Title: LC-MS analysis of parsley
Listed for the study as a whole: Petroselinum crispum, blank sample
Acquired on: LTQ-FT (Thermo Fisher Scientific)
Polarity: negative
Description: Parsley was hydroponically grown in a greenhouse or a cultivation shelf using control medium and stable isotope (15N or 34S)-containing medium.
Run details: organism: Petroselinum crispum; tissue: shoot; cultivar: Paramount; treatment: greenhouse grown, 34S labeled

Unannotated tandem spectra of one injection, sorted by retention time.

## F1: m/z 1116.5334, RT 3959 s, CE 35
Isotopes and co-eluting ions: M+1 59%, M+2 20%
# > 25 %
1011.3950; 1029.5135; 1098.4144
# 5–25 %
327.3831; 707.2464; 725.5310; 838.3081; 984.3500; 985.4180; 1010.1362; 1028.3804; 1054.9628; 1055.7249; 1071.9282; 1072.6045; 1097.6013
# ≤ 5 %
545.3203; 733.3057; 751.2982; 856.3156; 902.1888; 995.5515

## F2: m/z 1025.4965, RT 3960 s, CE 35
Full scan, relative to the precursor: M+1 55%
# > 25 %
896.4044; 1007.4304
# 5–25 %
752.2935
# ≤ 5 %
502.0934; 693.6057

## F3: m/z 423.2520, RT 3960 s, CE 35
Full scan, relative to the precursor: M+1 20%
# > 25 %
255.2897

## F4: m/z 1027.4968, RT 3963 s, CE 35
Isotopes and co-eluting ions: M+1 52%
# > 25 %
898.5656; 1008.6825; 1009.5062
# 5–25 %
504.3672; 897.5769
# ≤ 5 %
753.2839; 754.3196; 940.6317

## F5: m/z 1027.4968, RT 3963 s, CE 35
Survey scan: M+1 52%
# > 25 %
898.3558; 899.4998; 1009.4189; 1010.5133
# 5–25 %
754.4572
# ≤ 5 %
505.4142; 667.4601; 897.2607; 935.4645; 941.7727; 984.3494; 985.0204

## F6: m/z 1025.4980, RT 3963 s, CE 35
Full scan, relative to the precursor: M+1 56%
# > 25 %
896.4377; 1007.4603
# 5–25 %
502.3149; 839.1234; 903.4612; 1006.7886
# ≤ 5 %
752.5504; 922.5879; 946.9598; 967.5452

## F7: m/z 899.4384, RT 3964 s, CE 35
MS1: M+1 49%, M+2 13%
# > 25 %
855.4665
# 5–25 %
768.4243; 837.4554; 881.3160
# ≤ 5 %
812.3292

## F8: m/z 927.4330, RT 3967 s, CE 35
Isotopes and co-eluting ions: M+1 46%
# > 25 %
796.5132; 840.4770; 883.3654
# 5–25 %
310.1511; 546.3834; 564.4620; 651.3665; 778.5600; 795.8094; 822.4030; 865.4075; 866.4263; 909.2928
# ≤ 5 %
328.1912; 528.2357; 633.2609

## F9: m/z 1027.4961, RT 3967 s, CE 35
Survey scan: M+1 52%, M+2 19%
# > 25 %
899.4392; 1010.3738
# 5–25 %
587.3604; 605.3599; 898.3418
# ≤ 5 %
505.3039; 841.5411; 896.9427; 906.6279; 933.6827; 938.7551; 941.7317; 968.5601; 984.5533; 992.2286

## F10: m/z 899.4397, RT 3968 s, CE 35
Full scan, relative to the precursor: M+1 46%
# > 25 %
855.3694
# 5–25 %
768.3510; 837.4040; 881.3206
# ≤ 5 %
812.4182

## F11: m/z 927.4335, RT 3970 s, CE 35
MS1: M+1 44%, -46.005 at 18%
# > 25 %
796.4055; 840.3790; 883.4053
# 5–25 %
564.4011; 651.4498; 822.3412; 866.4482; 909.3704
# ≤ 5 %
310.2411; 328.2467; 353.3518; 546.3619; 633.2729; 650.7198; 677.3353; 778.5027; 839.2897; 865.4073

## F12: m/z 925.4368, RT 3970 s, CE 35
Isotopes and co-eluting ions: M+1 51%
# > 25 %
794.3592; 838.4228; 881.3980
# 5–25 %
562.3148; 649.2231; 820.3583; 863.2483; 864.5062; 907.3934
# ≤ 5 %
307.9250; 326.3469; 351.3671; 544.2085; 605.6016; 675.3089; 693.4285; 776.3560

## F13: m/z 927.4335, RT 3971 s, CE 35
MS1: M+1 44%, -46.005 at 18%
# > 25 %
797.4294; 841.3040; 884.3483
# 5–25 %
565.2994; 652.4023; 796.5554; 823.2673; 866.3926; 867.5015; 910.2782
# ≤ 5 %
328.1314; 547.2845; 564.2744; 634.2681; 696.2980; 779.4913

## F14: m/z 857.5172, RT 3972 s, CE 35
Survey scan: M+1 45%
# > 25 %
415.1761; 577.3724
# 5–25 %
277.1747; 297.0513; 413.1397; 578.9343; 587.2713; 595.4012; 777.3527; 813.2364; 839.5622
# ≤ 5 %
433.4037; 545.0204; 621.3810; 688.5479; 725.4394; 733.2323; 797.0345; 799.9838; 811.8931; 821.0309; 837.2509

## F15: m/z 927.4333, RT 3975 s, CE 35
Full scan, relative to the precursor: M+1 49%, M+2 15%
# > 25 %
796.4409; 840.5482; 883.3957
# 5–25 %
564.2816; 651.1800; 822.5009; 839.9402; 865.3951; 909.4615
# ≤ 5 %
310.2492; 328.3175; 353.2658; 546.3418; 633.4493; 778.4176; 795.5105; 866.3926

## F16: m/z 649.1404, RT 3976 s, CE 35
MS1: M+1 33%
# > 25 %
605.1703
# ≤ 5 %
397.4026; 602.4059; 605.7798; 630.5136

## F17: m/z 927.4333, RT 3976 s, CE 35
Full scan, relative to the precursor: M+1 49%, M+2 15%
# > 25 %
797.3611; 841.3155; 883.9150; 884.5604
# 5–25 %
353.2091; 564.3295; 565.3582; 796.3399; 823.3495; 840.5341; 866.4304; 867.4553; 909.9149; 910.5469
# ≤ 5 %
310.2568; 328.2444; 547.0711; 634.3671; 651.3461; 652.4627; 779.2357

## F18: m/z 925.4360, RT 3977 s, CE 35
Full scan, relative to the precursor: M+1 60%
# > 25 %
794.4116; 838.2922; 881.3839
# 5–25 %
544.2767; 562.2719; 649.1866; 820.3826; 863.2982; 864.4546; 907.3938
# ≤ 5 %
351.3566; 675.3780; 776.5673; 821.3577; 882.0394

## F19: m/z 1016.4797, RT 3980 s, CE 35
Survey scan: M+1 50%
# > 25 %
308.1230; 998.3491
# 5–25 %
306.0495; 709.4227; 893.4006; 945.9796; 953.9155; 954.5454; 972.4573
# ≤ 5 %
289.9272; 306.6703; 406.8693; 578.0121; 732.0027; 789.4894; 833.3169; 869.3401; 875.9844; 895.0209; 897.3066

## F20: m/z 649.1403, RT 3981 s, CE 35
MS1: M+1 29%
# > 25 %
605.2231
# ≤ 5 %
478.8222; 561.3267; 589.4960; 612.0600; 627.3927

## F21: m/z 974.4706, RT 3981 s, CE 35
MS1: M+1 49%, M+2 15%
# > 25 %
308.1422; 956.2430
# 5–25 %
307.0165; 415.2901; 887.1297; 912.5102; 942.9953; 955.4431; 956.9475
# ≤ 5 %
289.7147; 419.4699; 636.1537; 834.3393; 885.0122; 920.0520; 930.4681; 932.0552; 938.1841; 960.3890

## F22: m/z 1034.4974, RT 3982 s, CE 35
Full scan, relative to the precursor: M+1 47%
# > 25 %
306.2108; 308.2979; 972.0232; 972.7242; 998.5435; 1016.2390
# 5–25 %
699.2631; 703.5295; 717.1398; 725.7093; 802.2831; 832.2974; 869.3485; 872.6746; 950.5157; 974.2776; 980.5557
# ≤ 5 %
548.0045; 641.3462

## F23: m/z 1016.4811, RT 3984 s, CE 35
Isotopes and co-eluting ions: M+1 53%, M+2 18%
# > 25 %
308.1881
# 5–25 %
745.0544; 954.3986; 972.2196; 998.3909
# ≤ 5 %
684.8534; 928.6328; 997.6201

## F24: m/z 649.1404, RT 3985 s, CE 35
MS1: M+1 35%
# > 25 %
605.1765
# ≤ 5 %
319.3015; 398.2935; 603.0643; 616.3436; 631.2576

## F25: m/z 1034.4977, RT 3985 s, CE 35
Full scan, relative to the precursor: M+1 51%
# > 25 %
306.0496; 972.3082; 998.4163; 1016.3691
# 5–25 %
605.9531; 699.2819; 792.5356; 919.0314; 946.6191; 953.9371; 980.4875; 988.0414
# ≤ 5 %
444.9243; 641.0460; 684.0950; 743.0977; 869.3757; 905.0967; 1013.9930

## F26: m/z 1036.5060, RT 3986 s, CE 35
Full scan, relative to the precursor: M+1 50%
# > 25 %
308.1155; 974.5597; 1018.3379
# 5–25 %
376.1167; 563.1244; 587.2003; 701.5605; 704.4631; 726.3279; 830.3528; 907.1636; 973.9519; 1000.5082; 1020.1084
# ≤ 5 %
306.1380; 334.0250; 588.2941; 636.3689; 763.1669; 910.5061; 956.2620; 961.2257

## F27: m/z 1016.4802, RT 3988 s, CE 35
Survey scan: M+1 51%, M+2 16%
# > 25 %
308.1376
# 5–25 %
305.9107; 954.4287; 998.4724
# ≤ 5 %
306.8859; 854.4980; 870.5222; 930.2427

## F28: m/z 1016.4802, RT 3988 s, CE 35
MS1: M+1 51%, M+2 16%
# > 25 %
308.1586
# 5–25 %
307.0524; 308.9534; 573.8145; 955.4651; 973.3146; 980.8032; 999.2021
# ≤ 5 %
864.3354; 957.9771; 969.3025

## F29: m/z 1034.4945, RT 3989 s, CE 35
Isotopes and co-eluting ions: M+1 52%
# > 25 %
306.1260; 308.1697; 905.6060; 924.9734; 972.3792; 1016.5347
# 5–25 %
356.1718; 358.3589; 376.2568; 479.4646; 641.1292; 699.4536; 703.6667; 704.6135; 709.3347; 721.9966; 779.4933; 872.2117; 888.5201; 954.7684; 998.0066; 1015.9088

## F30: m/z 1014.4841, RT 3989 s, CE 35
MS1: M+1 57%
# > 25 %
306.1248; 996.2203
# 5–25 %
953.4890
# ≤ 5 %
865.6526; 896.6993; 942.1996; 952.4512; 954.7612; 970.4995; 998.5200

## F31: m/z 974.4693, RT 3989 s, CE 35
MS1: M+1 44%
# > 25 %
308.1641; 912.3922
# 5–25 %
272.1052; 290.1884; 910.1070; 914.6716; 955.9993; 956.6279
# ≤ 5 %
306.1122; 647.4128; 664.5526; 791.3926; 844.9875; 876.5698; 925.8228; 930.0345; 932.5869; 936.4633; 957.5145

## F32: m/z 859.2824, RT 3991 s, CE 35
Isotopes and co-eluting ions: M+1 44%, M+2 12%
# > 25 %
727.2270
# ≤ 5 %
279.3380; 577.5679

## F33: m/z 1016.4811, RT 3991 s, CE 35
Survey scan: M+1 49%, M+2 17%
# > 25 %
308.2159; 309.1693; 999.1919
# 5–25 %
636.8226; 686.5122; 839.1355; 955.3804
# ≤ 5 %
307.2462; 417.1940; 671.3946; 726.5615; 797.6970; 855.5658; 871.3555; 883.5876; 970.8082

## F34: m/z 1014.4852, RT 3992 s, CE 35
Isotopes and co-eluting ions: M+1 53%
# > 25 %
306.1209
# 5–25 %
952.7373; 996.1824
# ≤ 5 %
471.2844; 656.4619; 683.5538; 721.2533; 826.6100; 827.6672; 887.9796

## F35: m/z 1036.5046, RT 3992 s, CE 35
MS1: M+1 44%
# > 25 %
308.2165; 974.3654; 1000.5149; 1018.3186
# 5–25 %
290.1391; 356.3250; 474.3703; 641.1345; 691.3628; 701.7608; 726.8415; 889.3776; 912.4017; 925.7429; 956.1307; 992.5538; 1017.4827
# ≤ 5 %
376.0515; 431.3957; 799.5027; 907.4791; 956.7793

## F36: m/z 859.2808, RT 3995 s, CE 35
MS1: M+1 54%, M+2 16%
# > 25 %
727.1731

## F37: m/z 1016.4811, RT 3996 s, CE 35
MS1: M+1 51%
# > 25 %
308.0817; 955.4742; 999.2952
# 5–25 %
290.1072; 309.1633; 569.2789
# ≤ 5 %
531.3347; 559.4961; 669.8277; 841.2942; 937.3926; 943.2167; 954.3068; 973.3809

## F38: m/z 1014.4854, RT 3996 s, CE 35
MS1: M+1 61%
# > 25 %
306.1613; 996.3547
# 5–25 %
723.5504; 741.9798; 952.4219; 977.9916
# ≤ 5 %
822.0052; 870.6788; 969.5476

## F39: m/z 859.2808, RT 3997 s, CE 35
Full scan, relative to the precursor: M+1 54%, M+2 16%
# > 25 %
727.5040; 728.2392
# ≤ 5 %
579.2348

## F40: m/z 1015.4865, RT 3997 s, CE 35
# > 25 %
306.0070; 307.1612; 953.4668; 997.3595
# 5–25 %
451.5362; 529.3409; 572.5228; 969.2214; 969.8864; 971.3074; 993.3867
# ≤ 5 %
289.0270; 647.4044; 765.5101; 818.3335; 935.8553

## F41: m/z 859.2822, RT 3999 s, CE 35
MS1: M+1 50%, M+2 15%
# > 25 %
727.2372

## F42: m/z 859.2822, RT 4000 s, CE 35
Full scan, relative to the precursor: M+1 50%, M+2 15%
# > 25 %
728.2180
# 5–25 %
727.1461
# ≤ 5 %
279.1916; 579.4102

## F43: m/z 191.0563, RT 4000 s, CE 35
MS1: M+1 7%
# > 25 %
84.9987; 93.0524; 111.0354; 126.9396; 171.0463; 172.9730
# 5–25 %
58.9429; 71.0921; 86.9598; 98.9197; 109.0104; 146.9903; 152.9649; 154.9425
# ≤ 5 %
96.1214; 112.9164; 114.8850; 129.0162; 137.0857; 143.0848

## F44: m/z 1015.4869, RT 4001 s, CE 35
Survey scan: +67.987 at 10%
# > 25 %
306.1606; 306.9801; 997.4159
# 5–25 %
380.8229; 545.2693; 581.3845; 685.6090; 799.4167; 843.1460; 886.6896; 939.1744; 953.4768; 971.3762
# ≤ 5 %
348.1173; 395.4428; 563.0067; 916.6898; 935.2848

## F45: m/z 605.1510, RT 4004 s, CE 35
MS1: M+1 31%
# > 25 %
269.0960; 473.1593; 545.2587; 563.2524
# 5–25 %
311.0442; 443.1261
# ≤ 5 %
455.1754

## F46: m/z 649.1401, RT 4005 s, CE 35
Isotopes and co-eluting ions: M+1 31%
# > 25 %
605.1835
# 5–25 %
397.1524; 398.0629; 415.3525; 416.2054
# ≤ 5 %
399.1719; 417.4103; 557.2863; 589.0618

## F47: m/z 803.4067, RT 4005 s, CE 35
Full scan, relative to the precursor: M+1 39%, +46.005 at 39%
# > 25 %
785.4750
# 5–25 %
591.3231; 609.2819; 742.4688
# ≤ 5 %
743.4430; 759.3443

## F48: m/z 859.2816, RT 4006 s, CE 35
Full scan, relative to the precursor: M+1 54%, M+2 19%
# > 25 %
728.2454
# 5–25 %
727.1806
# ≤ 5 %
279.3175; 415.3568; 578.4929; 579.3943

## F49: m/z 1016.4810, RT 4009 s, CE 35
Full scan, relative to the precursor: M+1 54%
# > 25 %
308.1200; 998.2327
# 5–25 %
306.1367; 767.4311; 913.9170; 954.6304
# ≤ 5 %
290.2304; 397.0836; 469.4109; 729.5615; 774.0573; 869.4976; 906.2126; 974.2102; 980.1890; 984.4486

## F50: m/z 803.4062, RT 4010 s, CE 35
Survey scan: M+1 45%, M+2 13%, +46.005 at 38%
# > 25 %
785.3562
# 5–25 %
397.2278; 591.0756; 742.3866; 743.4083; 757.3896
# ≤ 5 %
545.1401; 609.0648

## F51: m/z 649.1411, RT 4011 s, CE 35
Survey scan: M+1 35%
# > 25 %
398.1901; 605.3015
# 5–25 %
397.1411; 399.2498; 415.2964; 416.2615; 630.2926; 631.0704
# ≤ 5 %
236.1999; 598.8681; 604.1569; 612.6538; 616.5261

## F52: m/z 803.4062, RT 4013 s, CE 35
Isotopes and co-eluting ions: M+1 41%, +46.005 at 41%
# > 25 %
785.3355
# 5–25 %
397.2208; 591.2691; 742.4783
# ≤ 5 %
609.3026; 743.6969

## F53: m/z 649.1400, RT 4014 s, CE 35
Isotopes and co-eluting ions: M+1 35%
# > 25 %
605.1904
# 5–25 %
397.1829; 398.2571; 415.2582; 416.1802
# ≤ 5 %
265.0191; 417.2488; 543.6208; 587.2954; 602.3186; 603.4910; 626.5798; 631.2954

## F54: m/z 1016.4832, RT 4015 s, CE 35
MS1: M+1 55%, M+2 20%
# > 25 %
308.1524; 998.4268
# 5–25 %
707.4869; 932.8771; 954.5803; 963.4122
# ≤ 5 %
289.8619; 306.1932; 349.2086; 478.3401; 779.4622; 786.7311; 829.7874; 949.9458

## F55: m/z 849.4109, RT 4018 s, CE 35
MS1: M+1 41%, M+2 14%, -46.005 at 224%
# > 25 %
517.3275; 527.0677; 539.1368; 545.0898; 568.7780; 593.6097; 639.8705; 670.9515; 727.5434; 731.9296; 803.3920; 805.4567; 831.3824
# 5–25 %
499.2089

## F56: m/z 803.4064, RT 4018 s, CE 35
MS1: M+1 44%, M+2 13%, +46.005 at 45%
# > 25 %
786.4564
# 5–25 %
592.2297; 743.3526; 744.4902; 757.5522; 785.7087
# ≤ 5 %
397.1907; 609.5041; 758.4017

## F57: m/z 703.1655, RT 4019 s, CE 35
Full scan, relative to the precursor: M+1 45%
# > 25 %
659.1143
# ≤ 5 %
617.2101

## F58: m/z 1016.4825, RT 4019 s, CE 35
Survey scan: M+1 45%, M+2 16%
# > 25 %
308.1821; 998.5560
# 5–25 %
609.2166; 723.3936; 725.1215; 936.7407; 942.4039; 954.5392; 971.6897; 975.0042
# ≤ 5 %
306.2306; 453.1550; 684.8811; 938.5114; 966.3445

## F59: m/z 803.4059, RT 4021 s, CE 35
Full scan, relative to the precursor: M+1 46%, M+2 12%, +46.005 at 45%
# > 25 %
786.3965
# 5–25 %
743.5359; 785.7771
# ≤ 5 %
398.1972; 591.2514; 592.2440; 744.4354

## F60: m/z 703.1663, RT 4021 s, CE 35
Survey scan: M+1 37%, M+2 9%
# > 25 %
659.1170
# ≤ 5 %
617.2114

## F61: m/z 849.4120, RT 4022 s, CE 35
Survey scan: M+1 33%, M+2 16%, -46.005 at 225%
# > 25 %
327.7115; 657.6218; 659.3759; 714.6721; 729.3954; 730.3313; 761.7459; 763.1308; 801.7107; 803.5650; 805.2121; 822.2160; 831.5663; 833.8654
# 5–25 %
671.4208; 687.3291; 704.6769; 731.5986; 762.4307; 781.7390

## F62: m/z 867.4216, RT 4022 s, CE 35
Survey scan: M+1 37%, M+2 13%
# > 25 %
585.5588; 587.2036; 627.6845; 723.3286; 743.0850; 786.7931; 804.4577; 806.7525; 807.6976; 808.8085; 821.7624; 823.4827; 829.6744; 830.9089; 848.9905; 849.6867
# 5–25 %
519.4997; 524.9324; 705.8342; 781.2629

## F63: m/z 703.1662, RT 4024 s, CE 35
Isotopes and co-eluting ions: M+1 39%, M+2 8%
# > 25 %
659.1222
# ≤ 5 %
617.1331
